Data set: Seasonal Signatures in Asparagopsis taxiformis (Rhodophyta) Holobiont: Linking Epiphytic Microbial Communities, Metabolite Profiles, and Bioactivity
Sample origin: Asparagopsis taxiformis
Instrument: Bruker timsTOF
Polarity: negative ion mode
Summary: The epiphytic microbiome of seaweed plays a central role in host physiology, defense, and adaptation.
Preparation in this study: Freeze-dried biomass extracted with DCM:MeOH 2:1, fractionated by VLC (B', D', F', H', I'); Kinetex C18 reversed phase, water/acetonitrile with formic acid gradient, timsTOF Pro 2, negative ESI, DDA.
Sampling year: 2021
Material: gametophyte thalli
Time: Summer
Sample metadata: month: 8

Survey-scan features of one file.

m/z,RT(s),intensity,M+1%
180.9264,476,1.3e3,-
352.8630,477,1.7e3,-
260.8744,480,2.6e3,-
307.8310,480,2.3e3,-
238.8921,481,2.0e3,-
301.2173,484,2.0e3,-
486.9715,486,2.5e3,-
840.8243,489,2.2e3,-
136.8777,491,2.4e3,-
246.8261,493,2.4e3,-
226.8342,493,1.5e3,-
624.4978,495,2.5e3,-
622.5000,495,2.1e3,-
626.4953,495,1.7e3,-
221.1546,496,1.7e3,-
134.9732,500,2.2e3,-
443.1414,503,2.0e3,-
469.2386,504,2.6e3,-
221.0679,504,1.4e3,-
138.9108,505,1.7e3,-
652.4119,507,2.4e3,-
650.4133,507,2.4e3,-
399.7658,507,1.8e3,-
535.2125,507,1.4e3,-
506.6559,508,3.1e3,-
824.3268,508,2.4e3,-
826.3260,508,2.0e3,-
401.7635,508,1.4e3,-
327.0794,509,3.2e3,-
845.5179,509,1.7e3,-
286.7401,511,2.5e3,-
680.3185,511,1.8e3,-
370.6753,513,2.4e3,-
688.3161,513,2.2e3,-
343.2677,513,1.9e3,-
242.8305,513,1.4e3,-
489.2688,515,2.1e3,-
144.9650,515,1.4e3,-
476.2757,516,1.8e3,-
859.5133,517,2.3e3,59
822.3286,517,2.0e3,-
662.4946,517,1.9e3,-
664.4931,519,2.5e3,-
666.4910,519,2.1e3,-
443.0519,519,1.6e3,-
327.1799,519,1.6e3,-
548.8874,520,3.3e3,-
433.3322,520,1.9e3,-
861.5141,521,1.2e3,-
219.1027,523,2.1e3,-
640.3040,523,1.3e3,-
397.2752,525,2.0e3,-
323.3319,527,2.5e3,-
351.2030,528,1.9e3,-
184.8640,528,1.2e3,-
475.2530,529,1.5e3,-
773.5226,531,1.3e3,-
317.2120,533,1.8e3,-
430.2500,533,1.8e3,-
496.2827,533,1.4e3,-
341.2704,535,2.8e3,-
833.5418,535,2.5e3,59
819.5263,535,2.0e3,69
220.1467,535,2.0e3,-
319.2283,535,1.6e3,-
236.1059,535,1.3e3,-
309.0689,537,1.9e3,-
783.5270,539,2.2e3,-
769.5122,539,2.1e3,-
443.1417,539,1.1e3,-
465.2246,540,3.1e3,-
377.2481,540,1.5e3,-
410.2668,541,2.5e3,-
369.2811,541,1.7e3,-
373.2031,543,3.1e3,-
561.4387,543,2.7e3,-
411.2575,543,1.5e3,-
729.6254,544,2.1e3,-
233.1552,546,1.9e3,-
411.1706,546,1.8e3,-
116.9726,546,1.8e3,-
566.4789,548,2.2e3,-
427.0313,548,2.0e3,-
723.5009,549,1.8e3,-
254.2494,549,1.7e3,-
721.4993,549,1.3e3,-
468.2288,553,2.5e3,-
469.2300,553,1.5e3,-
369.3379,554,2.8e3,-
160.8433,554,1.5e3,-
447.2382,556,2.6e3,-
236.9167,556,1.4e3,-
435.2976,556,1.3e3,-
443.1417,556,1.2e3,-
282.2804,557,1.4e3,-
445.4044,558,2.2e3,-
475.2529,559,1.3e3,-
470.2610,561,1.5e3,-
437.3575,561,1.2e3,-
510.2631,563,1.9e3,-
599.5433,563,1.9e3,-
127.0014,563,1.9e3,-
787.5478,563,1.6e3,-
236.1056,564,1.3e3,-
769.5104,565,2.4e3,-
436.8556,565,1.6e3,-
869.5405,565,1.4e3,-
783.5257,567,2.0e3,-
357.3195,567,1.5e3,-
682.3317,568,1.8e3,-
769.5459,570,1.7e3,-
239.0605,571,2.1e3,-
307.2649,571,2.0e3,-
648.3092,571,2.0e3,-
720.3207,571,1.5e3,-
196.9021,571,1.5e3,-
409.0115,571,1.4e3,-
666.2389,573,2.6e3,-
669.4730,576,2.2e3,-
411.2562,578,1.6e3,-
421.2802,578,1.4e3,-
367.1624,578,1.2e3,-
305.0032,580,2.8e3,-
297.2802,580,1.8e3,-
704.5951,580,1.3e3,-
194.9061,580,1.1e3,-
652.2868,582,2.9e3,-
536.2939,582,2.7e3,-
345.0161,582,2.6e3,-
648.2481,582,2.5e3,-
456.2714,582,2.0e3,-
638.2713,582,1.5e3,-
488.2570,584,1.7e3,-
795.5248,584,1.4e3,-
471.2723,584,1.4e3,-
328.2858,586,2.8e3,-
441.3007,586,2.8e3,-
703.2980,586,1.8e3,-
560.2780,586,1.4e3,-
625.5605,587,2.3e3,-
701.5411,587,1.3e3,-
505.3323,589,3.2e3,-
653.4993,589,1.7e3,-
435.2967,589,1.5e3,-
457.2599,589,1.2e3,-
429.2132,590,1.4e3,-
605.4779,591,2.1e3,-
439.4156,591,2.0e3,-
563.2478,591,1.8e3,-
473.2813,593,2.9e3,-
729.6240,593,1.3e3,-
591.4628,594,2.2e3,-
481.3020,594,1.8e3,-
769.5099,595,3.3e3,48
759.4810,595,1.5e3,-
909.5769,597,2.7e3,-
783.5248,597,2.2e3,-
923.5931,597,1.9e3,-
723.4988,597,1.7e3,-
648.2488,598,3.2e3,-
612.2719,598,3.1e3,-
755.5267,598,1.3e3,-
448.2446,600,2.0e3,-
656.2975,602,1.4e3,-
795.5257,603,1.4e3,-
452.2944,605,3.2e3,-
199.1706,605,2.7e3,-
939.6029,605,2.6e3,-
580.4942,606,2.2e3,-
626.2711,608,1.9e3,-
244.8284,608,1.3e3,-
539.3180,610,2.9e3,-
433.2959,610,1.6e3,-
165.0411,610,1.6e3,-
479.3738,611,1.9e3,-
536.2939,611,1.9e3,-
667.3072,611,1.7e3,-
332.2964,613,3.2e3,-
889.5884,613,2.1e3,-
345.0159,613,1.6e3,-
305.0033,613,1.6e3,-
311.1179,613,1.2e3,-
511.2600,613,1.2e3,-
456.2711,615,2.9e3,-
465.3074,615,1.9e3,-
703.2980,615,1.7e3,-
673.2963,619,1.8e3,-
721.4992,624,2.1e3,-
236.1054,624,1.3e3,-
571.2009,626,2.9e3,-
575.1962,626,2.9e3,-
132.9005,626,1.4e3,-
429.2129,626,1.4e3,-
697.6545,628,2.6e3,-
719.4950,628,2.6e3,-
720.3204,628,1.5e3,-
749.5236,628,1.5e3,-
454.3986,628,1.3e3,-
171.1394,630,1.6e3,-
171.1028,630,1.5e3,-
869.5429,630,1.4e3,-
469.2304,630,1.3e3,-
144.9649,634,2.2e3,-
223.0288,636,3.2e3,-
825.5534,636,1.9e3,-
387.0973,636,1.6e3,-
367.2624,636,1.5e3,-
325.1850,638,1.6e3,-
597.1402,639,3.2e3,-
595.1425,639,2.2e3,-
605.1733,639,1.8e3,-
915.6032,639,1.6e3,-
365.2196,639,1.5e3,-
689.3179,639,1.2e3,-
951.5824,641,2.9e3,-
811.5133,641,2.9e3,-
699.5057,641,2.3e3,-
220.1472,641,2.2e3,-
468.4149,641,1.9e3,-
607.1700,641,1.9e3,-
363.1850,641,1.7e3,-
710.2650,641,1.5e3,-
801.5695,643,3.2e3,44
614.3582,643,1.8e3,-
196.9020,643,1.5e3,-
536.3825,643,1.3e3,-
606.4865,645,2.6e3,-
616.5165,645,2.0e3,-
653.5374,645,2.0e3,-
611.3846,645,1.8e3,-
423.4210,647,3.2e3,38
505.3323,647,2.9e3,-
501.4167,647,2.6e3,-
271.2282,647,2.5e3,-
561.1725,647,1.9e3,-
141.0178,647,1.4e3,-
311.1693,647,1.3e3,-
833.6775,649,2.9e3,-
230.8311,649,2.7e3,-
573.1997,649,2.6e3,-
565.1681,649,2.2e3,-
527.1950,649,2.1e3,-
523.3934,649,2.0e3,-
487.2690,649,1.9e3,-
174.8411,649,1.8e3,-
221.1546,649,1.7e3,-
680.4785,649,1.5e3,-
343.2678,649,1.5e3,-
129.0559,649,1.5e3,-
517.4042,649,1.4e3,-
555.3107,649,1.2e3,-
242.2215,649,1.1e3,-
653.4999,651,3.1e3,-
537.3931,651,3.1e3,-
735.5276,651,2.9e3,-
548.4246,651,2.8e3,-
608.4883,651,2.7e3,-
121.0297,651,2.5e3,-
723.4981,651,2.0e3,-
437.4366,651,1.7e3,-
253.0936,651,1.4e3,-
598.4616,653,2.7e3,-
555.2670,653,2.5e3,-
647.3068,653,2.3e3,-
411.1698,653,2.2e3,-
839.5443,653,2.1e3,-
717.5746,653,1.9e3,-
808.2788,653,1.9e3,-
669.6053,653,1.8e3,-
591.4310,653,1.7e3,-
531.3740,653,1.6e3,-
629.4951,653,1.5e3,-
869.5425,653,1.5e3,-
671.2975,653,1.3e3,-
545.2110,653,1.3e3,-
469.2870,653,1.3e3,-
607.4565,653,1.2e3,-
357.3199,655,3.1e3,-
724.4569,655,3.0e3,52
479.3053,655,2.4e3,-
550.3859,655,2.3e3,-
613.3295,655,2.2e3,-
898.5639,655,1.9e3,-
766.5588,655,1.9e3,-
1175.7763,655,1.7e3,88
680.3180,655,1.6e3,-
718.5806,655,1.5e3,-
769.5481,655,1.4e3,-
797.5551,655,1.4e3,-
609.5580,655,1.3e3,-
713.4261,655,1.3e3,-
639.5216,656,3.3e3,42
755.5274,656,3.1e3,51
579.1101,656,2.5e3,-
657.3355,656,2.4e3,56
367.1624,656,2.1e3,-
539.3257,656,2.0e3,-
755.4255,656,1.9e3,-
605.4783,656,1.6e3,-
656.3086,656,1.6e3,-
736.5296,656,1.6e3,-
779.5193,656,1.5e3,-
297.2440,656,1.5e3,-
817.5676,656,1.4e3,-
747.5449,656,1.4e3,-
539.3912,656,1.3e3,-
654.5032,656,1.3e3,-
773.6332,656,1.3e3,-
425.1859,656,1.2e3,-
722.5010,656,1.1e3,-
598.2754,658,3.0e3,-
383.1750,658,2.6e3,-
731.4373,658,2.4e3,-
760.6203,658,2.2e3,54
591.4633,658,2.0e3,-
645.5136,658,1.8e3,-
733.4349,658,1.6e3,-
277.1828,658,1.2e3,-
585.3605,660,2.8e3,44
158.9395,660,2.5e3,-
719.5508,660,2.4e3,54
561.4384,660,2.2e3,-
730.6284,660,2.2e3,-
265.1485,660,2.0e3,-
845.6368,660,2.0e3,61
614.5366,660,1.8e3,-
696.6143,660,1.3e3,-
640.9692,662,3.0e3,-
127.0015,662,2.9e3,-
595.3854,662,2.8e3,-
536.4086,662,2.7e3,-
777.5627,662,2.6e3,-
515.2818,662,2.4e3,-
170.8453,662,1.7e3,-
666.4903,662,1.4e3,-
404.3282,662,1.3e3,-
443.1417,664,2.5e3,-
288.7791,664,1.9e3,-
705.4745,664,1.9e3,-
328.2863,666,3.3e3,-
311.1178,666,1.8e3,-
582.3589,666,1.5e3,-
237.0988,666,1.5e3,-
669.4088,666,1.5e3,-
353.3431,668,2.2e3,-
580.3054,668,2.1e3,-
855.4639,668,1.4e3,-
903.4503,668,1.4e3,-
556.2686,668,1.1e3,-
284.2623,670,1.8e3,-
409.4053,670,1.5e3,-
589.1862,670,1.4e3,-
320.9994,670,1.4e3,-
727.6287,671,2.9e3,50
102.9570,672,1.9e3,-
575.1880,672,1.6e3,-
511.2597,672,1.3e3,-
577.1855,674,3.2e3,-
579.1843,674,2.5e3,-
495.4424,674,2.2e3,-
541.2089,674,1.8e3,-
886.5594,674,1.6e3,-
987.6245,674,1.5e3,-
589.2114,674,1.3e3,-
236.1055,674,1.3e3,-
671.4897,675,3.0e3,44
451.4524,675,2.6e3,-
740.6408,675,1.7e3,-
585.2200,676,2.0e3,-
797.5439,676,1.4e3,-
798.5557,676,1.4e3,-
831.5827,677,2.7e3,-
807.5394,677,2.3e3,-
663.4341,677,1.4e3,-
847.5583,678,1.6e3,-
598.5170,678,1.6e3,-
640.2899,679,1.9e3,-
718.5974,680,2.8e3,41
185.0609,680,2.4e3,-
101.9339,682,2.7e3,-
509.4577,684,2.1e3,-
1175.7771,686,1.8e3,74
326.2707,688,1.8e3,-
391.0217,688,1.7e3,-
496.2823,689,2.1e3,-
640.3030,690,2.5e3,-
476.2765,691,2.7e3,-
234.9210,692,2.4e3,-
314.8941,694,1.3e3,-
353.3429,695,1.5e3,-
621.4732,696,1.6e3,-
176.9497,697,3.2e3,-
174.8875,697,3.1e3,-
174.9541,697,2.1e3,-
316.8900,697,1.4e3,-
119.9246,699,2.0e3,-
378.8520,700,2.1e3,-
239.9123,700,2.1e3,-
416.8150,701,3.2e3,-
260.8742,701,2.7e3,-
